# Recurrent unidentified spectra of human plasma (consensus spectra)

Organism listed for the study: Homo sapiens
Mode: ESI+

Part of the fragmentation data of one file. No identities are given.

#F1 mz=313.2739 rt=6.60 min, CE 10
86.0962   1
91.0543   10
149.0233   7
164.9201   1
205.0859   4
230.8899   2
239.1487   2
240.1522   1
248.9003   24
248.9915   8
250.9907   2
266.8714   1
266.9108   16
267.0022   6
271.9160   3
272.0070   7
273.0118   1
273.0279   1
277.2156   1
289.8848   1
289.9265   2
290.0179   3
290.0559   1
290.8868   1
290.9465   1
290.9697   2
291.0753   1
295.2263   3
308.8997   2
308.9798   1
313.2733   100

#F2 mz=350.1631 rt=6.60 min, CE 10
350.1628   100

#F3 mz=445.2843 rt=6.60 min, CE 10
324.2636   1
367.3071   1
376.9729   1
401.2937   2
429.0879   1
445.2838   100

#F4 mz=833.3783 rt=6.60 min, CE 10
80.9436   1
148.3616   2
833.3778   100

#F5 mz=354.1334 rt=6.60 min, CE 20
72.0807   1
154.0862   2
171.1127   1
172.0968   2
281.6891   1
290.6940   1
336.1229   1
354.1336   100

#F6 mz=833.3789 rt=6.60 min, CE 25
127.0830   2
155.0780   5
156.0732   18
271.1006   3
310.1369   3
350.1434   9
367.1587   7
368.1538   100
369.1555   5
438.2324   8
448.2161   3
466.2275   23
467.2235   11
678.3072   2
679.3037   4
815.3661   2
833.3783   23

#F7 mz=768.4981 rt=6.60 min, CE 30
153.1020   12
154.0861   17
171.1125   4
172.0964   1
179.1175   3
196.1441   5
197.1283   5
214.1549   22
215.1389   15
232.1653   3
342.2011   1
366.2504   2
367.2336   34
368.2367   3
384.2603   28
385.2426   8
385.2668   1
402.2708   6
427.3031   1
537.3394   5
554.3661   17
555.3640   1
750.4878   1
768.4977   100

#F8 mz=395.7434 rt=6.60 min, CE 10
385.7557   1
395.7433   100

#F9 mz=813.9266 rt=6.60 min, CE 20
80.9442   2
135.0000   1
161.0152   2
184.0702   2
319.1375   2
805.4139   5
805.9140   1
813.9260   100

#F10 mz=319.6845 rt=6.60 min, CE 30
70.0286   3
72.0808   100
80.9477   4
84.9595   6
87.0553   17
88.0392   9
99.0914   4
110.0712   79
111.0745   3
118.0862   11
127.0866   23
138.0661   5
141.1022   19
143.1176   4
152.0707   11
156.0764   5
166.0610   4
169.0970   17
186.1236   36
208.9895   10
209.1394   9
223.1076   3
237.1347   16
237.9084   7
254.8438   4
255.1452   46
255.8739   10
256.1486   4
267.8969   4
272.8535   6
272.8681   5
276.9543   4
290.1610   6
290.8780   8
295.8918   4
308.1713   11

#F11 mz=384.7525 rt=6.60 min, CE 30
62.0601   3
97.0648   6
104.1070   8
109.0648   7
144.1019   3
153.1022   5
154.0862   81
155.0895   6
171.1128   14
172.0968   38
173.1002   3
184.0732   10
196.1444   5
197.1285   7
214.1550   7
215.1390   11
232.1655   3
260.1678   5
269.1731   5
281.6890   12
282.1913   3
290.2030   2
290.6944   100
291.1959   29
291.6974   4
354.2260   7
354.7279   3
366.2497   10
366.7420   3
367.2317   6
367.3362   4
375.7471   15
376.2490   5

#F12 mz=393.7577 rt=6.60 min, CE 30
62.0601   3
144.1020   4
153.1023   3
154.0863   100
155.0895   7
171.1128   32
172.0969   62
173.1002   4
184.1206   8
196.1446   6
197.1285   12
206.1434   4
214.1551   12
215.1390   35
216.1427   3
231.1816   2
232.1656   9
269.1734   23
281.6891   2
290.6945   14
291.1867   4
299.6998   62
300.2013   18
300.7027   3
354.2260   2
363.2315   2
366.2499   7
367.2333   9
375.7469   2
384.2606   18
384.7527   7
385.2417   7
